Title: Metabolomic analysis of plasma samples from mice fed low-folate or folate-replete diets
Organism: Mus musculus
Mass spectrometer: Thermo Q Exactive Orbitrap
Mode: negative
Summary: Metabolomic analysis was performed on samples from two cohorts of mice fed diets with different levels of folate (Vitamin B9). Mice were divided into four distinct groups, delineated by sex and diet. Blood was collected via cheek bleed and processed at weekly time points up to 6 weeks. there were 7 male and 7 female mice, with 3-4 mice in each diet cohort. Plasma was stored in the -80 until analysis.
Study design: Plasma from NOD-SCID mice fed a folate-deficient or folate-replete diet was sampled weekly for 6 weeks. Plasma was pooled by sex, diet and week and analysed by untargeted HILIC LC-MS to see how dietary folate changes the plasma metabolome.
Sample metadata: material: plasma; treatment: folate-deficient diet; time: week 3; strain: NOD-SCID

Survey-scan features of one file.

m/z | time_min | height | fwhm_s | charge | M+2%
320.048 | 6.95 | 3.8e4 | 17 | - | -
166.046 | 6.95 | 3.3e4 | 28 | - | -
198.008 | 6.97 | 3.2e5 | 12 | - | -
216.100 | 6.97 | 1.1e5 | 13 | - | -
112.041 | 6.97 | 6.3e4 | 28 | - | -
244.060 | 6.97 | 4.3e4 | 13 | - | -
454.151 | 6.97 | 3.1e4 | 11 | - | -
114.936 | 6.99 | 3.1e5 | 88 | - | -
230.104 | 6.99 | 9.1e4 | 17 | - | -
231.088 | 6.99 | 5.4e4 | 27 | - | -
868.410 | 6.99 | 5.4e4 | 21 | - | -
360.972 | 6.99 | 5.2e4 | 11 | - | -
438.969 | 6.99 | 5.1e4 | 13 | - | -
431.095 | 6.99 | 3.8e4 | 7 | - | -
137.025 | 6.99 | 3.1e4 | 71 | - | -
386.987 | 7.01 | 5.7e4 | 14 | - | -
368.977 | 7.01 | 4.7e4 | 12 | - | -
305.038 | 7.01 | 4.3e4 | 14 | - | -
175.025 | 7.01 | 4.3e4 | 13 | - | -
277.039 | 7.01 | 3.4e4 | 12 | - | -
257.115 | 7.01 | 3.3e4 | 18 | - | -
161.010 | 7.03 | 1.9e5 | 12 | - | -
173.958 | 7.03 | 1.9e5 | 43 | 1 | -
221.067 | 7.03 | 1.5e5 | 14 | - | -
360.991 | 7.03 | 1.4e5 | 12 | - | -
207.051 | 7.03 | 1.3e5 | 14 | - | -
99.009 | 7.03 | 9.4e4 | 19 | - | -
99.045 | 7.03 | 3.4e4 | 90 | - | -
155.947 | 7.05 | 9.7e4 | 42 | - | -
376.072 | 7.05 | 6.8e4 | 14 | 1 | -
633.179 | 7.05 | 3.4e4 | 109 | - | -
114.902 | 7.05 | 3.3e4 | 102 | - | -
136.863 | 7.07 | 2.1e5 | 85 | - | -
358.881 | 7.07 | 7.9e4 | 44 | 1 | -
869.269 | 7.07 | 4.6e4 | 23 | - | -
174.955 | 7.09 | 1.2e5 | 52 | - | -
197.046 | 7.09 | 5.4e4 | 20 | - | -
234.922 | 7.09 | 4.1e4 | 38 | - | -
265.093 | 7.09 | 3.5e4 | 18 | - | -
277.057 | 7.09 | 3.3e4 | 29 | - | -
128.072 | 7.11 | 1.3e5 | 13 | - | -
280.904 | 7.11 | 7.0e4 | 50 | - | -
156.944 | 7.11 | 6.8e4 | 43 | - | -
221.082 | 7.11 | 4.4e4 | 23 | - | -
113.036 | 7.11 | 4.3e4 | 15 | - | -
254.016 | 7.11 | 4.1e4 | 30 | - | -
470.010 | 7.11 | 3.9e4 | 49 | - | -
360.215 | 7.11 | 3.4e4 | 24 | - | -
245.104 | 7.11 | 3.2e4 | 83 | - | -
75.009 | 7.13 | 2.8e5 | 12 | - | -
242.044 | 7.13 | 2.0e5 | 14 | - | -
243.099 | 7.13 | 1.3e5 | 32 | - | -
143.047 | 7.13 | 7.6e4 | 13 | - | -
411.091 | 7.13 | 4.3e4 | 65 | - | -
396.866 | 7.13 | 3.8e4 | 91 | - | -
475.183 | 7.13 | 3.7e4 | 17 | - | -
343.065 | 7.13 | 3.4e4 | 36 | - | -
256.960 | 7.13 | 3.3e4 | 8 | - | -
293.115 | 7.15 | 2.1e5 | 15 | 1 | -
206.047 | 7.15 | 1.6e5 | 69 | - | -
127.077 | 7.15 | 1.2e5 | 21 | - | -
233.078 | 7.15 | 1.0e5 | 14 | - | -
868.696 | 7.15 | 8.9e4 | 20 | - | -
157.026 | 7.15 | 6.1e4 | 12 | - | -
254.104 | 7.15 | 4.5e4 | 49 | - | -
186.078 | 7.17 | 3.1e5 | 32 | 1 | -
197.082 | 7.17 | 6.9e4 | 18 | - | -
122.968 | 7.17 | 6.8e4 | 51 | - | -
116.067 | 7.17 | 5.8e4 | 7 | - | -
138.860 | 7.17 | 4.6e4 | 80 | - | -
137.987 | 7.17 | 3.5e4 | 33 | - | -
290.030 | 7.17 | 3.4e4 | 62 | - | -
201.089 | 7.19 | 3.8e4 | 18 | - | -
171.042 | 7.19 | 3.1e4 | 13 | - | -
217.109 | 7.21 | 3.4e5 | 15 | 1 | -
255.133 | 7.21 | 1.2e5 | 13 | - | -
868.840 | 7.21 | 7.3e4 | 30 | - | -
869.126 | 7.21 | 4.7e4 | 32 | - | -
121.082 | 7.21 | 3.8e4 | 15 | - | -
117.069 | 7.21 | 3.4e4 | 11 | - | -
194.069 | 7.21 | 3.3e4 | 13 | - | -
250.037 | 7.21 | 3.3e4 | 64 | - | -
229.109 | 7.21 | 3.1e4 | 44 | - | -
290.038 | 7.23 | 1.3e5 | 15 | - | -
632.176 | 7.23 | 6.9e4 | 133 | - | -
312.012 | 7.23 | 5.1e4 | 63 | - | -
377.143 | 7.23 | 5.0e4 | 63 | - | -
209.828 | 7.23 | 3.6e4 | 110 | - | -
190.073 | 7.23 | 3.2e4 | 27 | - | -
406.904 | 7.23 | 3.1e4 | 21 | - | -
251.004 | 7.23 | 3.1e4 | 15 | - | -
171.067 | 7.25 | 2.8e5 | 18 | 1 | -
372.972 | 7.25 | 1.6e5 | 14 | 1 | -
294.994 | 7.25 | 1.3e5 | 14 | - | -
248.925 | 7.25 | 7.9e4 | 14 | - | -
390.982 | 7.25 | 6.8e4 | 13 | - | -
244.119 | 7.25 | 5.9e4 | 39 | - | -
227.093 | 7.25 | 5.7e4 | 129 | - | -
228.932 | 7.25 | 5.1e4 | 50 | - | -
183.103 | 7.25 | 4.4e4 | 111 | - | -
467.142 | 7.25 | 3.6e4 | 38 | - | -
153.093 | 7.25 | 3.5e4 | 97 | - | -
239.959 | 7.25 | 3.1e4 | 10 | - | -
298.914 | 7.27 | 1.0e5 | 46 | - | -
152.987 | 7.27 | 9.8e4 | 12 | - | -
868.983 | 7.27 | 7.9e4 | 8 | - | -
168.078 | 7.27 | 6.6e4 | 17 | - | -
327.160 | 7.27 | 5.1e4 | 15 | - | -
371.976 | 7.27 | 4.8e4 | 14 | - | -
250.923 | 7.27 | 4.6e4 | 15 | - | -
450.949 | 7.27 | 3.3e4 | 7 | - | -
293.998 | 7.27 | 3.1e4 | 13 | - | -
200.997 | 7.29 | 4.0e4 | 15 | - | -
869.414 | 7.29 | 3.5e4 | 12 | - | -
250.073 | 7.31 | 1.8e5 | 15 | 1 | -
162.961 | 7.31 | 7.8e4 | 40 | - | -
320.896 | 7.31 | 5.2e4 | 40 | - | -
868.550 | 7.33 | 7.8e4 | 25 | - | -
399.226 | 7.33 | 4.4e4 | 30 | - | -
130.023 | 7.33 | 3.6e4 | 17 | - | -
321.084 | 7.33 | 3.4e4 | 15 | - | -
181.037 | 7.35 | 8.5e4 | 13 | - | -
145.015 | 7.35 | 6.3e4 | 21 | - | -
204.914 | 7.35 | 5.5e4 | 44 | - | -
304.067 | 7.35 | 5.2e4 | 17 | - | -
233.031 | 7.37 | 4.7e4 | 11 | - | -
165.077 | 7.37 | 4.5e4 | 12 | - | -
140.978 | 7.37 | 4.4e4 | 86 | - | -
156.955 | 7.37 | 3.6e4 | 36 | - | -
404.939 | 7.39 | 1.0e5 | 12 | - | -
257.162 | 7.39 | 5.7e4 | 17 | - | -
326.962 | 7.41 | 1.4e5 | 12 | - | -
125.097 | 7.41 | 6.3e4 | 18 | - | -
220.083 | 7.41 | 6.1e4 | 12 | - | -
215.024 | 7.41 | 6.0e4 | 12 | - | -
300.040 | 7.43 | 1.3e5 | 65 | - | -
310.130 | 7.43 | 7.4e4 | 89 | - | -
197.013 | 7.43 | 4.9e4 | 14 | - | -
247.119 | 7.43 | 4.8e4 | 21 | - | -
244.131 | 7.43 | 4.8e4 | 12 | - | -
226.109 | 7.43 | 3.5e4 | 76 | - | -
175.073 | 7.45 | 8.7e4 | 12 | - | -
174.978 | 7.45 | 4.7e4 | 12 | - | -
345.024 | 7.45 | 4.6e4 | 12 | - | -
251.102 | 7.47 | 1.2e5 | 11 | - | -
139.999 | 7.47 | 9.0e4 | 11 | - | -
257.116 | 7.47 | 6.4e4 | 12 | - | -
325.145 | 7.47 | 6.3e4 | 12 | - | -
286.913 | 7.47 | 3.4e4 | 58 | - | -
260.013 | 7.47 | 3.1e4 | 11 | - | -
298.048 | 7.47 | 3.0e4 | 37 | - | -
298.094 | 7.49 | 1.0e5 | 13 | 1 | -
134.973 | 7.49 | 5.9e4 | 40 | - | -
160.062 | 7.49 | 3.9e4 | 17 | - | -
355.099 | 7.49 | 3.6e4 | 61 | - | -
219.172 | 7.49 | 3.5e4 | 87 | - | -
119.067 | 7.49 | 3.1e4 | 8 | - | -
288.022 | 7.51 | 1.2e5 | 11 | - | -
192.088 | 7.51 | 1.1e5 | 11 | - | -
132.067 | 7.51 | 7.5e4 | 14 | - | -
310.903 | 7.51 | 7.2e4 | 75 | - | -
461.165 | 7.51 | 3.3e4 | 26 | - | -
152.003 | 7.53 | 7.8e4 | 11 | - | -
94.983 | 7.53 | 4.8e4 | 31 | - | -
156.067 | 7.53 | 4.2e4 | 76 | - | -
869.269 | 7.53 | 3.5e4 | 6 | - | -
292.892 | 7.55 | 1.1e5 | 78 | - | -
402.135 | 7.55 | 7.7e4 | 19 | - | -
861.556 | 7.55 | 3.2e4 | 84 | - | -
311.115 | 7.57 | 3.2e4 | 69 | - | -
328.156 | 7.59 | 3.4e4 | 73 | - | -
261.135 | 7.59 | 3.2e4 | 24 | - | -
305.052 | 7.59 | 3.1e4 | 19 | - | -
376.072 | 7.61 | 2.1e5 | 15 | 1 | -
869.519 | 7.61 | 6.0e4 | 43 | - | -
249.008 | 7.61 | 4.4e4 | 13 | - | -
187.109 | 7.62 | 2.1e5 | 13 | - | -
151.062 | 7.62 | 1.7e5 | 11 | - | -
869.819 | 7.62 | 1.6e5 | 21 | - | -
869.619 | 7.62 | 1.1e5 | 21 | - | -
308.082 | 7.62 | 5.2e4 | 15 | - | -
125.025 | 7.62 | 4.6e4 | 19 | - | -
146.025 | 7.62 | 4.6e4 | 140 | - | -
966.355 | 7.64 | 1.8e5 | 26 | - | -
287.125 | 7.64 | 9.7e4 | 17 | - | -
238.128 | 7.64 | 8.2e4 | 78 | - | -
413.137 | 7.64 | 5.9e4 | 17 | - | -
333.013 | 7.64 | 5.0e4 | 11 | - | -
306.077 | 7.64 | 3.7e4 | 69 | - | -
790.652 | 7.64 | 3.6e4 | 8 | - | -
206.068 | 7.64 | 3.3e4 | 12 | - | -
966.578 | 7.66 | 2.7e5 | 24 | - | -
180.060 | 7.66 | 9.3e4 | 5 | - | -
308.014 | 7.66 | 6.8e4 | 19 | - | -
120.067 | 7.66 | 4.1e4 | 15 | - | -
269.000 | 7.66 | 4.0e4 | 19 | - | -
391.093 | 7.66 | 3.7e4 | 19 | - | -
242.042 | 7.68 | 1.8e5 | 19 | - | -
132.031 | 7.68 | 1.6e5 | 15 | - | -
870.020 | 7.68 | 1.3e5 | 27 | - | -
399.098 | 7.68 | 1.2e5 | 11 | - | -
857.526 | 7.68 | 6.0e4 | 123 | - | -
421.080 | 7.68 | 5.2e4 | 12 | - | -
269.115 | 7.68 | 5.0e4 | 15 | - | -
258.015 | 7.68 | 4.5e4 | 18 | - | -
211.098 | 7.68 | 4.5e4 | 142 | - | -
172.071 | 7.68 | 4.4e4 | 13 | - | -
386.183 | 7.68 | 4.4e4 | 62 | - | -
341.162 | 7.68 | 4.1e4 | 15 | - | -
414.000 | 7.68 | 4.0e4 | 17 | - | -
124.988 | 7.68 | 3.6e4 | 36 | - | -
349.152 | 7.68 | 3.6e4 | 15 | - | -
966.467 | 7.70 | 2.4e5 | 24 | 3 | -
869.720 | 7.70 | 1.5e5 | 33 | - | -
163.040 | 7.70 | 1.4e5 | 13 | - | -
966.134 | 7.70 | 7.4e4 | 8 | - | -
409.125 | 7.70 | 7.1e4 | 12 | - | -
403.178 | 7.70 | 6.7e4 | 12 | - | -
369.111 | 7.70 | 6.6e4 | 17 | - | -
594.212 | 7.70 | 5.5e4 | 12 | - | -
217.120 | 7.70 | 5.1e4 | 8 | - | -
242.104 | 7.70 | 4.1e4 | 82 | - | -
362.019 | 7.70 | 3.4e4 | 12 | - | -
274.130 | 7.70 | 3.4e4 | 25 | - | -
212.076 | 7.72 | 2.2e5 | 17 | - | -
168.078 | 7.72 | 1.9e5 | 14 | - | -
286.971 | 7.72 | 1.7e5 | 12 | - | -
401.183 | 7.72 | 1.4e5 | 15 | - | -
966.244 | 7.72 | 1.3e5 | 24 | - | -
405.106 | 7.72 | 1.3e5 | 13 | - | -
870.120 | 7.72 | 1.0e5 | 9 | - | -
200.024 | 7.72 | 7.7e4 | 19 | - | -
415.133 | 7.72 | 7.3e4 | 13 | - | -
432.010 | 7.72 | 6.6e4 | 14 | - | -
870.220 | 7.72 | 5.8e4 | 25 | - | -
604.239 | 7.72 | 4.1e4 | 12 | - | -
302.056 | 7.72 | 3.6e4 | 12 | - | -
269.104 | 7.72 | 3.6e4 | 104 | - | -
859.540 | 7.72 | 3.5e4 | 78 | - | -
236.025 | 7.72 | 3.3e4 | 13 | - | -
342.168 | 7.72 | 3.3e4 | 21 | - | -
363.057 | 7.72 | 3.2e4 | 13 | - | -
342.044 | 7.72 | 3.2e4 | 12 | - | -
461.978 | 7.72 | 3.2e4 | 12 | - | -
396.168 | 7.72 | 3.1e4 | 77 | - | -
392.148 | 7.72 | 3.1e4 | 11 | - | -
966.689 | 7.74 | 2.6e5 | 27 | - | -
119.035 | 7.74 | 1.9e5 | 14 | - | -
189.091 | 7.74 | 1.8e5 | 14 | - | -
869.920 | 7.74 | 1.4e5 | 24 | - | -
215.093 | 7.74 | 1.3e5 | 33 | - | -
966.912 | 7.74 | 1.2e5 | 29 | - | -
218.023 | 7.74 | 1.1e5 | 15 | - | -
304.982 | 7.74 | 7.8e4 | 12 | - | -
967.134 | 7.74 | 7.4e4 | 23 | - | -
119.050 | 7.74 | 7.4e4 | 13 | - | -
180.059 | 7.74 | 6.2e4 | 11 | - | -
207.997 | 7.74 | 4.9e4 | 12 | - | -
155.035 | 7.74 | 3.6e4 | 23 | - | -
586.180 | 7.74 | 3.6e4 | 5 | - | -
364.949 | 7.74 | 3.5e4 | 9 | - | -
208.994 | 7.76 | 1.9e5 | 12 | - | -
142.999 | 7.76 | 9.1e4 | 23 | - | -
253.020 | 7.76 | 6.3e4 | 17 | - | -
252.069 | 7.76 | 5.6e4 | 17 | - | -
155.002 | 7.76 | 5.5e4 | 12 | - | -
330.998 | 7.76 | 5.3e4 | 13 | - | -
285.975 | 7.76 | 4.6e4 | 12 | - | -
233.048 | 7.76 | 3.9e4 | 7 | - | -
427.088 | 7.76 | 3.5e4 | 11 | - | -
201.077 | 7.78 | 1.5e5 | 23 | - | -
360.124 | 7.78 | 9.4e4 | 18 | - | -
342.136 | 7.78 | 3.8e4 | 119 | - | -
212.024 | 7.80 | 2.5e5 | 12 | - | -
869.417 | 7.80 | 6.2e4 | 10 | - | -
179.035 | 7.80 | 4.1e4 | 19 | - | -
88.041 | 7.80 | 3.1e4 | 51 | - | -
213.077 | 7.82 | 6.6e4 | 61 | - | -
94.984 | 7.82 | 4.3e4 | 29 | - | -
135.045 | 7.82 | 4.2e4 | 64 | - | -
167.035 | 7.84 | 1.8e5 | 13 | - | -
152.012 | 7.84 | 3.3e4 | 12 | - | -
324.073 | 7.86 | 8.8e4 | 15 | - | -
967.023 | 7.86 | 8.5e4 | 15 | - | -
968.357 | 7.86 | 3.1e4 | 11 | - | -
261.145 | 7.88 | 1.1e5 | 13 | - | -
351.200 | 7.88 | 3.3e4 | 8 | - | -
186.125 | 7.90 | 9.0e4 | 15 | - | -
246.099 | 7.90 | 6.6e4 | 12 | - | -
432.236 | 7.92 | 1.3e5 | 12 | 1 | -
386.195 | 7.92 | 1.2e5 | 12 | - | -
341.173 | 7.92 | 5.5e4 | 11 | - | -
216.088 | 7.92 | 5.3e4 | 14 | - | -
290.069 | 7.92 | 5.3e4 | 11 | - | -
159.078 | 7.92 | 4.5e4 | 13 | - | -
222.099 | 7.94 | 1.8e5 | 11 | - | -
141.017 | 7.94 | 5.5e4 | 11 | - | -
870.321 | 7.94 | 5.4e4 | 23 | - | -
327.160 | 7.94 | 4.4e4 | 11 | - | -
318.168 | 7.94 | 3.8e4 | 14 | - | -
246.982 | 7.94 | 3.7e4 | 11 | - | -
160.098 | 7.94 | 3.6e4 | 12 | - | -
443.216 | 7.94 | 3.4e4 | 13 | - | -
474.294 | 7.94 | 3.3e4 | 12 | - | -
249.062 | 7.94 | 3.2e4 | 12 | - | -
101.025 | 7.96 | 3.4e5 | 14 | - | -
216.100 | 7.96 | 8.6e4 | 14 | - | -
185.082 | 7.96 | 4.9e4 | 42 | - | -
172.062 | 7.96 | 3.1e4 | 81 | - | -
158.119 | 7.98 | 3.6e4 | 11 | - | -
174.041 | 7.98 | 3.2e4 | 39 | - | -
278.071 | 8.00 | 4.5e4 | 14 | - | -
277.087 | 8.02 | 3.4e5 | 11 | 1 | -
343.116 | 8.02 | 8.1e4 | 12 | - | -
281.088 | 8.02 | 4.8e4 | 14 | - | -
167.014 | 8.02 | 3.3e4 | 10 | - | -
271.050 | 8.04 | 1.0e5 | 10 | - | -
242.115 | 8.04 | 8.7e4 | 18 | - | -
207.067 | 8.04 | 6.9e4 | 12 | - | -
132.067 | 8.04 | 3.5e4 | 18 | - | -
180.060 | 8.04 | 3.4e4 | 18 | - | -
71.014 | 8.06 | 1.0e5 | 15 | - | -
313.069 | 8.06 | 8.2e4 | 12 | - | -
259.130 | 8.06 | 6.5e4 | 24 | - | -
114.020 | 8.06 | 5.9e4 | 15 | - | -
230.104 | 8.06 | 5.8e4 | 11 | - | -
243.088 | 8.06 | 5.7e4 | 106 | - | -
360.132 | 8.06 | 4.6e4 | 15 | - | -
516.963 | 8.06 | 3.4e4 | 11 | - | -
279.073 | 8.08 | 9.3e4 | 30 | - | -
148.991 | 8.08 | 7.1e4 | 14 | - | -
417.189 | 8.08 | 4.4e4 | 14 | - | -
286.178 | 8.08 | 3.5e4 | 13 | - | -
251.078 | 8.08 | 3.1e4 | 18 | - | -
366.110 | 8.10 | 3.2e5 | 11 | - | -
215.033 | 8.10 | 2.7e5 | 14 | 1 | 30
113.025 | 8.10 | 2.6e5 | 15 | - | -
360.012 | 8.10 | 2.3e5 | 14 | - | -
438.986 | 8.10 | 1.9e5 | 13 | 1 | 11
282.034 | 8.10 | 1.4e5 | 15 | - | -
162.041 | 8.10 | 5.2e4 | 17 | - | -
242.052 | 8.10 | 4.8e4 | 14 | - | -
437.989 | 8.10 | 4.1e4 | 17 | - | -
177.077 | 8.10 | 4.1e4 | 11 | - | -
473.240 | 8.10 | 4.0e4 | 15 | - | -
293.069 | 8.10 | 3.9e4 | 18 | - | -
320.080 | 8.10 | 3.8e4 | 8 | - | -
221.013 | 8.10 | 3.4e4 | 14 | - | -
287.002 | 8.10 | 3.2e4 | 14 | - | -
132.031 | 8.12 | 2.3e5 | 13 | - | -
301.105 | 8.12 | 1.8e5 | 13 | 1 | -
137.987 | 8.12 | 1.4e5 | 12 | - | -
342.121 | 8.12 | 7.1e4 | 12 | - | -
239.104 | 8.12 | 6.0e4 | 11 | - | -
175.073 | 8.12 | 4.5e4 | 18 | - | -
201.041 | 8.12 | 3.7e4 | 23 | - | -
298.990 | 8.12 | 3.1e4 | 11 | - | -
203.093 | 8.14 | 1.7e5 | 10 | - | -
153.017 | 8.14 | 7.8e4 | 13 | - | -
205.053 | 8.14 | 3.6e4 | 14 | - | -
205.083 | 8.14 | 3.2e4 | 24 | - | -
173.094 | 8.16 | 2.2e5 | 12 | - | -
276.055 | 8.16 | 9.2e4 | 11 | - | -
322.084 | 8.16 | 9.2e4 | 12 | - | -
194.940 | 8.16 | 9.1e4 | 37 | - | -
356.076 | 8.16 | 4.1e4 | 12 | - | -
201.125 | 8.16 | 3.6e4 | 7 | - | -
406.904 | 8.16 | 3.2e4 | 59 | - | -
159.042 | 8.18 | 9.7e4 | 10 | - | -
162.961 | 8.18 | 8.0e4 | 36 | - | -
571.348 | 8.18 | 7.9e4 | 17 | 1 | -
315.094 | 8.18 | 4.7e4 | 10 | - | -
221.067 | 8.18 | 4.2e4 | 15 | - | -
141.031 | 8.18 | 3.7e4 | 7 | - | -
344.103 | 8.20 | 5.8e4 | 8 | - | -
146.083 | 8.20 | 4.1e4 | 29 | - | -
290.089 | 8.20 | 3.7e4 | 11 | - | -
135.026 | 8.20 | 3.7e4 | 6 | - | -
288.056 | 8.20 | 3.5e4 | 11 | - | -
135.025 | 8.20 | 3.4e4 | 8 | - | -
102.056 | 8.22 | 2.4e5 | 13 | - | -
175.062 | 8.22 | 1.3e5 | 13 | - | -
338.005 | 8.22 | 6.7e4 | 10 | - | -
377.143 | 8.22 | 3.2e4 | 36 | - | -
164.039 | 8.24 | 3.2e5 | 9 | - | -
140.072 | 8.24 | 1.2e5 | 130 | - | -
217.072 | 8.24 | 4.9e4 | 98 | - | -
266.918 | 8.24 | 4.0e4 | 11 | - | -
199.062 | 8.24 | 3.9e4 | 62 | - | -
241.072 | 8.24 | 3.5e4 | 29 | - | -
190.036 | 8.24 | 3.1e4 | 42 | - | -
287.053 | 8.26 | 3.5e5 | 9 | - | -
111.020 | 8.26 | 1.4e5 | 12 | - | -
133.015 | 8.26 | 6.0e4 | 17 | - | -
255.954 | 8.26 | 5.8e4 | 7 | - | -
312.012 | 8.26 | 4.8e4 | 15 | - | -
96.985 | 8.26 | 4.3e4 | 163 | - | -
261.150 | 8.26 | 3.8e4 | 25 | - | -
170.053 | 8.26 | 3.4e4 | 6 | - | -
94.978 | 8.26 | 3.2e4 | 43 | - | -
